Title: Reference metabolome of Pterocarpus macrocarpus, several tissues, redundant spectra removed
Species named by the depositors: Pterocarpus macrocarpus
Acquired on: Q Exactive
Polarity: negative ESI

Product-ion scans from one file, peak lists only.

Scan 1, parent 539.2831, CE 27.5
MZ = 115.921, int = 100
MZ = 539.283, int = 12
MZ = 116.921, int = 4

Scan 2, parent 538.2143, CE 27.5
MZ = 61.988, int = 100
MZ = 59.014, int = 42
MZ = 345.171, int = 13
MZ = 407.171, int = 8
MZ = 211.134, int = 7
MZ = 134.037, int = 6
MZ = 149.009, int = 5
MZ = 71.014, int = 5
MZ = 431.229, int = 4
MZ = 327.160, int = 4
MZ = 371.207, int = 4

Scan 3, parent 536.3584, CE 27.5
MZ = 61.988, int = 100
MZ = 59.014, int = 8

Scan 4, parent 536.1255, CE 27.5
MZ = 61.988, int = 100
MZ = 339.072, int = 12
MZ = 189.056, int = 9
MZ = 413.109, int = 8
MZ = 135.045, int = 8
MZ = 501.125, int = 7
MZ = 207.066, int = 6
MZ = 149.061, int = 5
MZ = 473.130, int = 5
MZ = 109.030, int = 4

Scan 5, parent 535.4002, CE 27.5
MZ = 59.014, int = 100
MZ = 61.988, int = 8
MZ = 70.023, int = 4

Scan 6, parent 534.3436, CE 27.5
MZ = 61.988, int = 100
MZ = 59.014, int = 16

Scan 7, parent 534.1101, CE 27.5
MZ = 177.019, int = 100
MZ = 61.988, int = 48
MZ = 471.114, int = 28
MZ = 133.030, int = 7

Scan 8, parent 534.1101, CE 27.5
MZ = 177.019, int = 100
MZ = 61.988, int = 86
MZ = 471.115, int = 11
MZ = 133.030, int = 7
MZ = 178.023, int = 4

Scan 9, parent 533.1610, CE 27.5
MZ = 196.895, int = 100
MZ = 78.959, int = 24
MZ = 533.161, int = 8
MZ = 180.900, int = 8
MZ = 59.014, int = 8
MZ = 178.884, int = 5
MZ = 179.892, int = 5
MZ = 152.996, int = 4
MZ = 197.895, int = 4

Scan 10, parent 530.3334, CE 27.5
MZ = 61.988, int = 100

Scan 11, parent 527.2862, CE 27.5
MZ = 59.014, int = 100
MZ = 223.134, int = 15

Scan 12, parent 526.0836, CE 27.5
MZ = 463.088, int = 100
MZ = 300.028, int = 94
MZ = 301.035, int = 45
MZ = 271.025, int = 41
MZ = 255.030, int = 23
MZ = 464.096, int = 11
MZ = 151.003, int = 9
MZ = 61.988, int = 9
MZ = 243.030, int = 7
MZ = 59.013, int = 5
MZ = 178.999, int = 5

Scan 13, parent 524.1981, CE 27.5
MZ = 61.988, int = 100
MZ = 59.014, int = 4

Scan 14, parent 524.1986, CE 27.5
MZ = 61.988, int = 100
MZ = 59.014, int = 5

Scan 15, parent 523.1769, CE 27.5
MZ = 523.177, int = 100
MZ = 78.959, int = 75
MZ = 196.895, int = 49
MZ = 193.908, int = 41
MZ = 179.892, int = 36
MZ = 115.921, int = 29
MZ = 194.916, int = 24
MZ = 99.926, int = 17
MZ = 116.929, int = 16
MZ = 178.885, int = 13
MZ = 110.985, int = 11
MZ = 180.901, int = 11
MZ = 411.182, int = 5
MZ = 255.232, int = 4
MZ = 249.934, int = 4
MZ = 266.936, int = 4
MZ = 248.927, int = 3

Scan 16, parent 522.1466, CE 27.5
MZ = 61.988, int = 100

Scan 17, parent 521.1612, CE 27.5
MZ = 196.895, int = 100
MZ = 521.161, int = 97
MZ = 78.959, int = 87
MZ = 193.908, int = 46
MZ = 179.892, int = 35
MZ = 99.926, int = 26
MZ = 116.929, int = 25
MZ = 250.942, int = 24
MZ = 180.900, int = 20
MZ = 194.916, int = 18
MZ = 115.921, int = 17
MZ = 110.985, int = 16
MZ = 266.936, int = 13
MZ = 178.884, int = 13
MZ = 503.152, int = 12
MZ = 210.910, int = 11
MZ = 248.927, int = 7
MZ = 167.012, int = 6
MZ = 164.996, int = 6
MZ = 249.934, int = 5
MZ = 236.926, int = 5
MZ = 61.988, int = 5
MZ = 197.894, int = 5
MZ = 252.920, int = 5

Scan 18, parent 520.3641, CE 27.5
MZ = 196.895, int = 100
MZ = 78.959, int = 81
MZ = 61.988, int = 81
MZ = 193.908, int = 64
MZ = 179.892, int = 38
MZ = 99.926, int = 35
MZ = 116.929, int = 30
MZ = 180.900, int = 24
MZ = 194.915, int = 24
MZ = 178.884, int = 21
MZ = 250.942, int = 20
MZ = 59.014, int = 15
MZ = 115.921, int = 13
MZ = 110.985, int = 12
MZ = 210.911, int = 10
MZ = 266.937, int = 9
MZ = 248.924, int = 9
MZ = 503.154, int = 8
MZ = 96.960, int = 8
MZ = 96.970, int = 8
MZ = 67.012, int = 7
MZ = 141.888, int = 7
MZ = 215.870, int = 7

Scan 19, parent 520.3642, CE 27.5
MZ = 61.988, int = 100

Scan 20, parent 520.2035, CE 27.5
MZ = 61.988, int = 100
MZ = 59.014, int = 39
MZ = 389.255, int = 8
MZ = 345.170, int = 6

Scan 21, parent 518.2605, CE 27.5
MZ = 61.988, int = 100

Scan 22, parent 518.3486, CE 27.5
MZ = 59.014, int = 100
MZ = 61.988, int = 90
MZ = 152.996, int = 52
MZ = 78.959, int = 25
MZ = 96.960, int = 6
MZ = 65.018, int = 5

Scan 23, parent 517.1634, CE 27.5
MZ = 89.036, int = 100
MZ = 132.042, int = 76
MZ = 175.047, int = 38
MZ = 72.009, int = 20
MZ = 115.015, int = 7

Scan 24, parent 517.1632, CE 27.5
MZ = 89.036, int = 100
MZ = 132.042, int = 78
MZ = 175.047, int = 42
MZ = 72.009, int = 19
MZ = 115.015, int = 6

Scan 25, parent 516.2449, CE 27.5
MZ = 61.988, int = 100
MZ = 355.155, int = 25
MZ = 203.108, int = 12
MZ = 150.032, int = 4

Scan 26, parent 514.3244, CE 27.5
MZ = 61.988, int = 100

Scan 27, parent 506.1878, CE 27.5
MZ = 61.988, int = 100
MZ = 177.019, int = 25
MZ = 443.192, int = 20
MZ = 59.014, int = 19
MZ = 135.045, int = 10
MZ = 71.014, int = 5

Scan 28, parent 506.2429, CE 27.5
MZ = 61.988, int = 100
MZ = 96.960, int = 63
MZ = 432.734, int = 56
MZ = 118.022, int = 54

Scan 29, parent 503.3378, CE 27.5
MZ = 503.338, int = 100
MZ = 59.014, int = 1
MZ = 112.988, int = 1

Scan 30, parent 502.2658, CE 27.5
MZ = 61.988, int = 100
